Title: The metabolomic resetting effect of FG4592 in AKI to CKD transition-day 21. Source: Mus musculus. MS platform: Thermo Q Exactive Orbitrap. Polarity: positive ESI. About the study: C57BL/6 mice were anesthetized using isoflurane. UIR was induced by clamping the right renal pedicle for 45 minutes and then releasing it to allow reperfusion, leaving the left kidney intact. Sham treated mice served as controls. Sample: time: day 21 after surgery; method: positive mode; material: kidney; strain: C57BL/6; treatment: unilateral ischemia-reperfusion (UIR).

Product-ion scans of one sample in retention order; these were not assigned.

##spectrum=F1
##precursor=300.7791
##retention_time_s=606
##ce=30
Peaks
58.0659[999],
140.1433[521],
141.1466[59],
263.7330[110],
264.2341[48]

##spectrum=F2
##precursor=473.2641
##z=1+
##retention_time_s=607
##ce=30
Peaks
89.0604[46],
90.0917[56],
234.1124[90],
392.0329[16],
473.2643[999]

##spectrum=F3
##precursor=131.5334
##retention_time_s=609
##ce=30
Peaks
69.0705[33],
84.0448[30],
85.0481[67],
86.0968[999],
87.0044[203],
88.0046[119],
96.0096[49],
97.0098[196],
98.0075[44],
113.9638[32]

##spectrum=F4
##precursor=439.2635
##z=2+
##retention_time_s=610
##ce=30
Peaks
72.0813[19],
89.0599[10],
90.0917[16],
92.6750[7],
135.0803[36],
191.1065[7],
209.1166[24],
235.6474[11],
238.1615[9],
260.1741[12],
266.2835[19],
267.2873[6],
284.2945[7],
373.2240[5],
417.2514[6],
430.2589[8],
439.2635[999],
448.2683[9],
475.3156[21],
519.3420[26],
520.3467[6],
788.4351[6]

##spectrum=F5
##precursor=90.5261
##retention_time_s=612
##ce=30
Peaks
70.0657[51],
72.0814[999],
73.0847[39]

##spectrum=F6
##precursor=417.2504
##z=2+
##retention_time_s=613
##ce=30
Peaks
58.0658[17],
90.0918[12],
102.0919[16],
135.0802[92],
173.0959[10],
191.1056[15],
209.1167[62],
213.6354[8],
238.1615[88],
238.6631[17],
417.2503[999],
430.2567[13],
475.3163[108],
476.3185[29]

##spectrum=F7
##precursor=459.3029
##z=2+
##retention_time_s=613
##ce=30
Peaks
81.0704[31],
87.0444[114],
89.0601[999],
93.0372[39],
99.0808[83],
107.0704[35],
119.0525[177],
133.0858[584],
147.0472[109],
163.0783[69],
177.1115[111]

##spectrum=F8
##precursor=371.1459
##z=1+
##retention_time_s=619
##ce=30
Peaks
371.1461[999]

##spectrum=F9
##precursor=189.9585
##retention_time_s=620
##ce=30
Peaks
149.0232[999],
150.0266[39]

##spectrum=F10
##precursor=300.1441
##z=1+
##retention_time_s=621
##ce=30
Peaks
58.0659[17],
106.0652[46],
140.1433[11],
282.1340[14],
300.1444[999]

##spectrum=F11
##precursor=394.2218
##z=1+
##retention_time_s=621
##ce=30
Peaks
138.8973[701],
151.0277[946],
190.8322[640],
203.0527[999]

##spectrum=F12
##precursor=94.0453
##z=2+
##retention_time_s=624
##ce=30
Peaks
53.0394[132],
54.0346[56],
59.5218[86],
67.0549[60],
68.5271[80],
71.0297[999],
71.5302[127],
72.0285[34],
78.0376[60],
80.0349[545],
80.5354[76],
81.0338[37],
82.5376[220],
91.0546[340],
91.5426[80],
92.0580[60],
94.0455[35],
96.0528[36],
105.0449[82],
118.0352[44]

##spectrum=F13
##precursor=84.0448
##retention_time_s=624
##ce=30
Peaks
56.0503[188],
84.0449[999]

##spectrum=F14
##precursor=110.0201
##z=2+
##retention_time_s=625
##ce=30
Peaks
69.0705[60],
77.9991[33],
87.0045[999],
87.5061[52],
94.0122[37],
96.0096[328],
97.0098[48],
98.5124[175],
113.9638[222],
131.9743[211]

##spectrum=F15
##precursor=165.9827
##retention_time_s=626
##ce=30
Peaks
84.9602[68],
120.0809[999],
131.0492[35],
142.9668[71],
149.0233[50]

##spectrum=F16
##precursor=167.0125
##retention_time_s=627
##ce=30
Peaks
84.9602[215],
102.9706[55],
120.0809[999],
120.9808[38],
121.0843[158],
131.0491[41],
142.9669[54],
143.9967[34],
149.0233[165]

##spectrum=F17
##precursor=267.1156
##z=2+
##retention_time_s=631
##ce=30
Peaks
57.0706[33],
71.0862[32],
88.0397[336],
89.0477[121],
106.9861[169],
120.0115[30],
131.0854[45],
136.0617[443],
152.9911[390],
300.0789[55],
322.2272[72],
336.2426[999],
337.2462[260]

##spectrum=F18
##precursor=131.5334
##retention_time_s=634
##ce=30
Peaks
69.0705[33],
85.0482[66],
86.0969[999],
87.0044[245],
88.0046[141],
89.0023[37],
96.0097[52],
97.0098[229],
98.0075[62],
113.9638[36]

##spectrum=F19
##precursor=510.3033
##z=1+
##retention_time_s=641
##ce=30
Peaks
104.1072[37],
140.0681[999]

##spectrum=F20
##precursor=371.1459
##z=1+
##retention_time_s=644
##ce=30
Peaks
296.1013[20],
371.1461[999]

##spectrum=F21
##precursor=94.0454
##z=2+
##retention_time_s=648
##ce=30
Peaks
53.0394[158],
54.0346[74],
59.5218[79],
67.0549[57],
68.5271[105],
71.0297[999],
71.5301[132],
72.0284[62],
78.0374[49],
80.0349[721],
80.5355[80],
81.0338[50],
82.5376[297],
89.0399[48],
91.0547[327],
91.5427[123],
92.0581[50],
94.0455[53],
96.0527[47],
100.0246[51],
105.0451[99],
118.0352[45]

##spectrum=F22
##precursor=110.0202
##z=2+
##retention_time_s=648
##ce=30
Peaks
69.0705[59],
77.9990[36],
86.0068[32],
87.0044[999],
87.5059[55],
94.0122[35],
96.0096[335],
97.0098[59],
98.5123[155],
113.9638[241],
131.9742[206]

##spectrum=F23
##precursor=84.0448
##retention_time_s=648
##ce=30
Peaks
56.0503[179],
84.0448[999]

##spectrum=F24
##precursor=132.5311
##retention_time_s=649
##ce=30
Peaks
69.0705[33],
86.0969[999],
87.1002[69],
88.0046[100],
88.0220[32],
89.0023[78],
97.0099[172],
98.0075[135]

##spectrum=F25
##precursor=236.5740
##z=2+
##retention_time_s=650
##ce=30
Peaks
104.0705[81],
107.0859[54],
131.0855[999],
135.0803[341],
155.0320[64],
172.9771[141],
177.0544[61],
190.9879[85],
209.1167[332],
210.1195[43],
222.1399[71],
241.0155[268]

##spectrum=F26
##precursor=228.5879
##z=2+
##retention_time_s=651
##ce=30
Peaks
92.6737[154],
119.9751[87],
128.9505[108],
135.0807[177],
146.9613[224],
163.9402[336],
163.9646[198],
171.0562[194],
180.0618[684],
180.5632[130],
181.9507[524],
184.0640[79],
186.9560[184],
189.0670[239],
193.0694[147],
199.0695[140],
199.5712[101],
204.9671[103],
208.0748[999],
208.5764[277],
217.0799[262],
228.5880[328]

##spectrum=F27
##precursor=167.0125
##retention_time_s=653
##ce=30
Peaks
84.9602[163],
102.9705[45],
120.0809[999],
120.9811[33],
121.0842[139],
131.0491[36],
142.9668[61],
149.0233[153]

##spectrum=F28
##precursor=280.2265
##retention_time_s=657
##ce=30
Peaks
57.0706[307],
58.0739[32],
149.0231[999],
150.0265[196],
167.0337[33]

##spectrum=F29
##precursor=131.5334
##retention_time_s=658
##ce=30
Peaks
69.0705[33],
84.0449[32],
85.0482[73],
86.0969[999],
87.0044[227],
88.0046[204],
89.0023[48],
96.0097[63],
97.0098[305],
98.0075[76],
106.0150[37],
111.0204[45],
113.9639[35],
115.9642[37]

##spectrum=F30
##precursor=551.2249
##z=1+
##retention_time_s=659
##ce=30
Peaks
402.1461[21],
409.1939[16],
551.2247[999]

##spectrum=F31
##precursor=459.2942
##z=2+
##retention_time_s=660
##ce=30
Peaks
73.0290[188],
80.0550[210],
87.0446[123],
89.0601[999],
92.6730[41],
93.0368[59],
102.0677[285],
116.0749[62],
124.0805[238],
133.0858[857],
146.0932[41],
146.5961[38],
155.0992[69],
177.1119[307],
214.5783[31],
221.1398[30],
228.1259[180],
250.7098[37],
375.1256[280],
417.2387[167],
427.7293[42]

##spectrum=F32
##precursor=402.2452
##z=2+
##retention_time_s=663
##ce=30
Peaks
58.0659[17],
72.0813[22],
90.0918[67],
135.0804[62],
140.5988[8],
282.6695[66],
283.1700[29],
380.7353[8],
402.2452[999],
430.2590[26],
714.3985[21],
715.4044[8]

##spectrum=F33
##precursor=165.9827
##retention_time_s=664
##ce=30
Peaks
84.9601[46],
120.0808[999],
131.0489[37],
142.9668[64],
149.0232[41]

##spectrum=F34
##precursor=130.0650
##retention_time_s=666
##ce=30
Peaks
84.0448[999],
84.0811[48],
85.0481[30],
87.0044[256],
96.0096[77],
113.9638[47]

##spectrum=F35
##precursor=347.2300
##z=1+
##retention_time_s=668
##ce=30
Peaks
92.6760[32],
136.0612[27],
343.8361[7],
347.2301[999]

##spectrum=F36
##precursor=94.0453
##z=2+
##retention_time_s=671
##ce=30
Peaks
53.0394[150],
54.0347[91],
59.5218[113],
62.0243[37],
67.0548[61],
68.5270[92],
71.0297[999],
71.5300[130],
72.0284[64],
78.0374[60],
80.0348[612],
80.5356[69],
81.0337[44],
82.5375[275],
83.0384[38],
91.0545[301],
91.5425[83],
92.0578[39],
94.0454[57],
100.0247[45],
105.0450[92],
118.0347[40]

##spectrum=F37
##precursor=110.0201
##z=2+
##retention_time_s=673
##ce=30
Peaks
69.0705[81],
77.9991[40],
87.0045[999],
87.5058[48],
88.0043[46],
94.0122[33],
96.0096[353],
97.0099[74],
98.5123[170],
113.9638[242],
131.9742[188]

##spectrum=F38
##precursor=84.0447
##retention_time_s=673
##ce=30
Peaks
56.0502[177],
84.0448[999]

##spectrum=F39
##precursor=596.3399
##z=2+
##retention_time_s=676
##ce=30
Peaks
135.0801[48],
141.2404[7],
161.8504[6],
172.3765[6],
173.0962[10],
179.4922[6],
209.1172[43],
210.1221[7],
236.9053[6],
248.5873[7],
417.2510[16],
417.7529[10],
421.0891[7],
475.3170[15],
500.9883[9],
596.3393[999],
833.4951[16],
834.4873[12]

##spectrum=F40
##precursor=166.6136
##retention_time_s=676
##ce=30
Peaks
84.9602[117],
102.9706[31],
120.0809[999],
121.0842[106],
131.0493[32],
138.0807[185],
142.9669[68],
149.0232[94]

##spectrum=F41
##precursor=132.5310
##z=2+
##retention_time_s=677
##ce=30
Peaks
69.0705[31],
86.0969[999],
87.1001[62],
88.0046[145],
88.0220[37],
89.0023[108],
97.0099[227],
98.0075[191],
99.5125[140],
100.5102[117],
106.0150[32],
108.5177[57],
109.5154[48]

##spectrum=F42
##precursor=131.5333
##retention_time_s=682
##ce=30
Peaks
69.0705[33],
84.0448[32],
85.0482[76],
86.0968[999],
87.0044[203],
88.0046[287],
89.0023[72],
96.0096[57],
97.0098[457],
98.0075[132],
106.0150[56],
111.0203[59],
113.9638[39],
115.9641[51]

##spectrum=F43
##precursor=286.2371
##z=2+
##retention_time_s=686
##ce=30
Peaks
57.0708[47],
62.0608[271],
71.0863[35],
81.0704[147],
88.0760[67],
95.0861[38],
102.0916[999],
103.0953[42],
123.1169[393],
124.1208[42],
128.1075[47],
145.0493[166],
183.0287[258],
270.2787[302],
271.2818[60],
286.2374[150],
388.3053[763],
389.3085[178],
510.4146[118],
511.4197[45]

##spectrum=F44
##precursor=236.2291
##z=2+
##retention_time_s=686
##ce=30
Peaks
57.0706[214],
67.0548[43],
81.0703[78],
85.0653[152],
92.6724[86],
104.0708[46],
104.1070[37],
123.1171[92],
131.0856[999],
159.1162[41],
166.1698[33],
172.9773[288],
177.0548[98],
186.1852[787],
186.6869[188],
189.1596[79],
190.9885[171],
195.1138[36],
222.1409[33],
270.2786[121],
331.3313[404],
332.3338[84]

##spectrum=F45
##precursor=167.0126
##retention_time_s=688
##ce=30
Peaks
84.9602[147],
102.9705[42],
120.0809[999],
121.0842[135],
125.9642[30],
126.0551[31],
131.0492[33],
142.9667[65],
149.0233[147]

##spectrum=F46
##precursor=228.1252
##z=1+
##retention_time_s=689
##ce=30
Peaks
55.9351[50],
95.0860[73],
118.9673[31],
119.9754[165],
123.9452[75],
128.9509[71],
134.9622[106],
141.9838[46],
146.9612[197],
153.9566[54],
163.9402[229],
163.9646[272],
181.9507[545],
181.9760[67],
184.0997[99],
186.9557[101],
186.9806[45],
197.1073[999],
198.1102[58],
204.9670[74],
228.1249[520]

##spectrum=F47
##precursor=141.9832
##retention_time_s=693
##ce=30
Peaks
88.0235[39],
100.0760[999],
101.0793[94],
102.0916[42],
125.0235[43]

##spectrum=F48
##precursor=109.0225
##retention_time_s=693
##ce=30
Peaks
67.0549[31],
77.9992[43],
86.0068[104],
87.0044[999],
94.0122[39],
96.0096[257]

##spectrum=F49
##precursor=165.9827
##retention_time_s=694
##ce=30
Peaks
84.9601[35],
120.0809[999],
131.0491[35],
142.9668[77]

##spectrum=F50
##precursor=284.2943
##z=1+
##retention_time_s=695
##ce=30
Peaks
284.2945[999]

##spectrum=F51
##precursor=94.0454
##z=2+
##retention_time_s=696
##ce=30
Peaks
53.0393[130],
53.9982[52],
54.0346[115],
59.5217[99],
67.0549[62],
68.5269[77],
71.0297[999],
71.5302[153],
72.0284[61],
78.0374[67],
80.0349[633],
80.5354[69],
81.0338[55],
82.5375[338],
83.0382[61],
91.0546[367],
91.5427[114],
92.0581[58],
94.0455[63],
100.0248[67],
105.0449[111],
118.0352[48]

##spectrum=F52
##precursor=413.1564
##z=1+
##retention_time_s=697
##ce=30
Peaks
295.6761[6],
329.1819[5],
363.9672[6],
413.1567[999]

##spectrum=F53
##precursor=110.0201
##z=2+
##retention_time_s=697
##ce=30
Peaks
69.0705[68],
77.9990[31],
86.0068[33],
87.0044[999],
87.5063[58],
88.0044[57],
94.0122[30],
96.0096[340],
97.0098[127],
98.5123[159],
113.9638[234],
131.9742[223]

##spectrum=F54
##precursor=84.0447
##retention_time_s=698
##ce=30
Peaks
56.0502[175],
74.0970[7],
84.0448[999]

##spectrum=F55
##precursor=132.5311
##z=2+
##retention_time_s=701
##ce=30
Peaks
69.0704[31],
86.0968[999],
87.1001[62],
88.0046[246],
88.0220[34],
89.0023[200],
97.0098[371],
98.0075[312],
99.5125[222],
100.5102[192],
106.0150[60],
107.0127[48],
108.5176[95],
109.5153[84],
111.0202[43],
112.0180[34],
115.9642[50],
117.9595[39],
135.9700[38]

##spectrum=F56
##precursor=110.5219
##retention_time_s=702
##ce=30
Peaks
55.0550[64],
68.0501[41],
69.0705[232],
77.9992[33],
87.0045[999],
88.0046[142],
96.0096[354],
97.0098[298],
106.0151[59]

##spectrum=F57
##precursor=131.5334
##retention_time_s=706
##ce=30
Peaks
69.0705[38],
78.9992[32],
84.0449[33],
85.0481[70],
86.0969[999],
87.0045[223],
88.0046[535],
89.0023[119],
96.0097[59],
97.0098[786],
98.0075[199],
106.0150[105],
111.0204[77],
113.9637[40],
115.9642[90],
116.9721[34]

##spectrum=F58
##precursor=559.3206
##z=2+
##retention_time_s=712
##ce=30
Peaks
90.0918[17],
135.0806[59],
173.0958[16],
209.1172[27],
238.1614[17],
380.2321[28],
380.7330[12],
404.2440[7],
439.7452[7],
475.3174[25],
476.3191[7],
559.3212[999],
759.4529[17],
760.4589[15],
1028.5449[5]

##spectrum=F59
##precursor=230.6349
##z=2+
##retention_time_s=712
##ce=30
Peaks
57.0706[522],
71.0861[186],
72.0450[481],
72.0816[179],
86.0969[355],
92.6728[112],
98.0604[198],
121.1014[113],
137.0964[158],
157.1007[350],
160.0605[123],
189.0911[189],
195.1383[999],
202.1068[152],
212.0910[118],
213.1258[120],
228.1252[507],
229.1305[100],
259.0893[165],
261.1357[103],
285.1056[139],
369.6936[108]

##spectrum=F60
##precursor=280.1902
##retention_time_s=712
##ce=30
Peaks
57.0706[307],
58.0740[33],
149.0232[999],
150.0265[205],
167.0337[34],
280.1902[30]

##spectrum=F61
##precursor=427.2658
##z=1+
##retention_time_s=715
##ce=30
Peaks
184.0742[7],
274.8163[5],
335.1682[6],
427.2661[999]

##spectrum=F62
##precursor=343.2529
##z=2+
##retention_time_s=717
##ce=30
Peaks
57.0706[84],
71.0861[55],
73.9995[36],
81.0704[63],
85.1017[45],
99.0441[52],
123.1169[229],
145.0491[48],
159.0650[68],
202.1068[58],
216.1230[190],
236.1927[999],
236.6946[186],
242.2104[48],
270.2799[138],
271.1649[43],
289.1755[50],
297.0650[55],
301.1409[498],
302.1449[393],
388.3042[248],
510.4179[37]

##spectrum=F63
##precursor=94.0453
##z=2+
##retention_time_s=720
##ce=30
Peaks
53.0394[182],
53.9982[75],
54.0346[161],
59.5219[88],
62.0244[57],
67.0548[113],
68.5270[55],
71.0297[999],
71.5301[142],
72.0284[58],
80.0348[525],
80.5356[75],
82.5375[288],
83.0381[48],
91.0547[312],
91.5426[63],
92.0581[56],
105.0450[135]
